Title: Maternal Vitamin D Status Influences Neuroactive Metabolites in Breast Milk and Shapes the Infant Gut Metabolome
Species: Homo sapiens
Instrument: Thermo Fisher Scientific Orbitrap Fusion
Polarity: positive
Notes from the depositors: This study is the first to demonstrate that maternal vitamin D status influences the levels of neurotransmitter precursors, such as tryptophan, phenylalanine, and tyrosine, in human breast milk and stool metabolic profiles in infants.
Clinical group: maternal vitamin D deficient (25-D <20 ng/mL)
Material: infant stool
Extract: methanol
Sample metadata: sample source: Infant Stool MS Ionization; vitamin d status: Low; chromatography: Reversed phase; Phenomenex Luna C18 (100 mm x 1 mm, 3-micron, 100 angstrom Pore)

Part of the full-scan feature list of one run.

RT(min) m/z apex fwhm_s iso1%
1.70 249.045 7.9e5 8 4
1.70 265.023 2.7e5 7 -
1.70 273.119 2.7e5 11 -
1.71 161.092 2.6e6 10 6
1.71 128.046 2.1e5 9 -
1.72 131.118 1.0e6 8 6
1.72 175.108 8.8e5 8 8
1.72 114.091 3.6e5 10 7
1.72 148.072 1.9e5 12 -
1.74 140.082 2.6e5 9 -
1.75 219.026 7.1e5 13 7
1.75 157.061 2.2e5 11 -
1.76 336.140 7.8e5 14 14
1.76 200.044 3.6e5 13 15
1.76 301.151 2.8e5 16 15
1.76 203.053 2.2e5 14 -
1.77 192.055 6.3e5 10 -
1.77 189.123 5.8e5 10 -
1.77 254.563 2.5e5 10 25
1.77 132.077 6.8e6 4 4
1.77 106.050 5.2e5 12 -
1.78 460.363 3.3e5 13 28
1.80 116.071 2.5e6 2 -
1.80 260.043 5.7e5 14 -
1.80 372.118 2.5e5 9 40
1.81 154.097 6.2e6 8 7
1.81 282.087 7.7e5 11 26
1.82 132.077 7.2e6 8 -
1.82 120.065 2.0e6 13 4
1.82 270.118 5.4e5 10 11
1.82 256.103 5.4e5 10 10
1.82 290.076 3.8e5 11 21
1.82 102.055 3.7e5 13 -
1.82 242.033 2.8e5 16 -
1.82 300.129 2.5e5 9 12
1.82 286.113 2.1e5 10 13
1.83 148.060 4.7e6 13 5
1.83 246.108 1.3e6 13 10
1.83 176.103 1.1e6 12 -
1.83 130.050 1.1e6 13 6
1.83 159.076 7.6e5 13 7
1.83 126.022 6.9e5 14 -
1.83 166.053 6.6e5 13 -
1.83 351.176 5.6e5 10 18
1.83 345.177 5.3e5 9 16
1.83 482.197 4.3e5 13 23
1.83 399.143 2.7e5 10 19
1.84 116.071 9.8e6 2 -
1.84 264.119 5.9e6 11 9
1.84 134.045 3.6e5 15 -
1.87 247.129 3.6e5 9 13
1.88 116.071 2.1e7 4 0
1.88 247.092 5.8e5 12 10
1.90 203.139 7.3e5 9 9
1.91 116.071 2.4e7 6 0
1.91 145.133 5.4e6 12 7
1.91 117.074 1.2e6 11 3
1.91 384.150 7.1e5 18 -
1.92 128.107 3.8e5 15 8
1.92 302.600 2.4e5 9 33
1.94 116.073 1.9e5 8 -
1.96 173.092 3.6e5 10 -
1.96 136.062 3.1e5 7 8
1.96 486.378 2.7e5 12 -
1.97 369.150 5.4e5 10 14
1.97 203.103 2.8e5 12 10
1.97 256.093 2.2e5 8 11
1.98 260.053 6.0e5 11 10
1.98 337.160 5.5e5 16 16
1.99 222.097 4.6e6 14 9
1.99 204.123 1.4e6 12 10
1.99 138.055 1.3e6 15 7
2.00 204.086 6.9e6 15 8
2.00 186.076 2.2e6 15 9
2.00 168.065 4.4e5 6 9
2.00 144.065 4.4e5 16 -
2.00 126.055 2.0e5 18 -
2.01 116.071 2.0e7 5 -
2.01 139.050 1.7e6 7 6
2.02 118.086 2.4e6 2 -
2.03 121.065 1.9e6 2 -
2.03 216.626 2.5e5 15 -
2.04 131.070 7.4e5 9 6
2.04 149.081 3.4e5 9 -
2.06 167.091 6.6e5 9 7
2.06 113.060 1.9e5 9 -
2.07 121.065 5.3e6 2 -
2.07 224.113 6.7e5 10 8
2.07 365.155 2.9e5 9 18
2.08 310.113 2.8e5 8 13
2.08 339.176 2.6e5 8 16
2.09 118.086 6.3e6 6 4
2.09 489.181 1.6e6 9 23
2.09 343.123 8.9e5 9 14
2.09 606.259 7.4e5 7 28
2.09 530.207 7.1e5 10 22
2.09 187.108 6.1e5 8 10
2.09 325.113 5.6e5 11 14
2.09 309.118 5.4e5 9 15
2.09 359.181 3.3e5 7 13
